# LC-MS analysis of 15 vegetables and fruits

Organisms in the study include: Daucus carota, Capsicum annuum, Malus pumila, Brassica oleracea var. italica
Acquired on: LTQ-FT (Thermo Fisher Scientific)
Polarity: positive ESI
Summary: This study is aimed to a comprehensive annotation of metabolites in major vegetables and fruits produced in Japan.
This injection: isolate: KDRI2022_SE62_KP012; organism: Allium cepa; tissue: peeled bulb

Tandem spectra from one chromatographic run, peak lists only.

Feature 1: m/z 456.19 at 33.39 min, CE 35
peak_mz <- c(213.15, 258.97, 276.93, 300.69, 328.42, 343.27, 438.17, 438.83, 441.81, 444.84)
i <- c(3, 13, 100, 4, 3, 4, 20, 4, 6, 3)

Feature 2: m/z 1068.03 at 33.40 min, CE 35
peak_mz <- c(1025.93, 1030.49, 1035.61, 1046.61, 1048.76, 1049.59, 1051.56, 1052.75, 1054.09, 1055.22)
i <- c(53, 57, 57, 72, 76, 69, 97, 54, 70, 100)

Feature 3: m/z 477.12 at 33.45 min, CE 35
peak_mz <- c(315.21, 459.12)
i <- c(8, 100)

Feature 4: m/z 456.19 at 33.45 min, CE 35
peak_mz <- c(199.05, 258.91, 276.98, 294.03, 327.06, 357.83, 438.22, 439.10)
i <- c(2, 4, 100, 5, 3, 4, 10, 4)

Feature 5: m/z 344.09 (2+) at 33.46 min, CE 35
peak_mz <- c(129.96, 210.98, 279.61, 306.64, 308.02, 335.51, 380.09, 429.11, 437.99, 558.09)
i <- c(65, 16, 100, 46, 15, 48, 23, 46, 16, 47)

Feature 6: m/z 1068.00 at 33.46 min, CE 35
peak_mz <- c(1030.40, 1032.66, 1035.26, 1046.74, 1049.53, 1051.46, 1053.02, 1053.73, 1054.99, 1056.12)
i <- c(90, 50, 50, 75, 100, 53, 50, 84, 77, 51)

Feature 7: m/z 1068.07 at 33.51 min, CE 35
peak_mz <- c(1030.15, 1044.03, 1046.61, 1047.27, 1049.56, 1050.64, 1051.50, 1052.52, 1054.68, 1055.42)
i <- c(59, 40, 75, 41, 47, 44, 57, 100, 60, 73)

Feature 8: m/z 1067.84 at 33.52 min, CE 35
peak_mz <- c(1030.09, 1035.14, 1041.48, 1046.62, 1049.06, 1050.36, 1051.44, 1052.32, 1053.84, 1055.09)
i <- c(32, 28, 28, 87, 99, 25, 65, 43, 100, 73)

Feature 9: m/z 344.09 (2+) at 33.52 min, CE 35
peak_mz <- c(129.88, 210.95, 219.08, 279.50, 306.63, 308.06, 335.69, 380.12, 429.16, 558.09)
i <- c(74, 18, 15, 100, 60, 17, 42, 28, 43, 47)

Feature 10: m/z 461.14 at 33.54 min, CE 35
peak_mz <- c(299.16, 443.14, 444.19)
i <- c(2, 100, 5)

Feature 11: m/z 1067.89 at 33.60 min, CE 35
peak_mz <- c(1030.18, 1032.82, 1044.22, 1046.66, 1048.73, 1049.37, 1050.93, 1051.87, 1053.59, 1055.39)
i <- c(59, 54, 82, 100, 68, 65, 92, 55, 57, 92)

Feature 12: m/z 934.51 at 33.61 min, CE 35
peak_mz <- c(866.23, 884.97, 906.71, 908.38, 912.06, 913.05, 914.42, 915.82, 918.42, 920.90)
i <- c(19, 25, 18, 23, 26, 19, 32, 100, 58, 35)
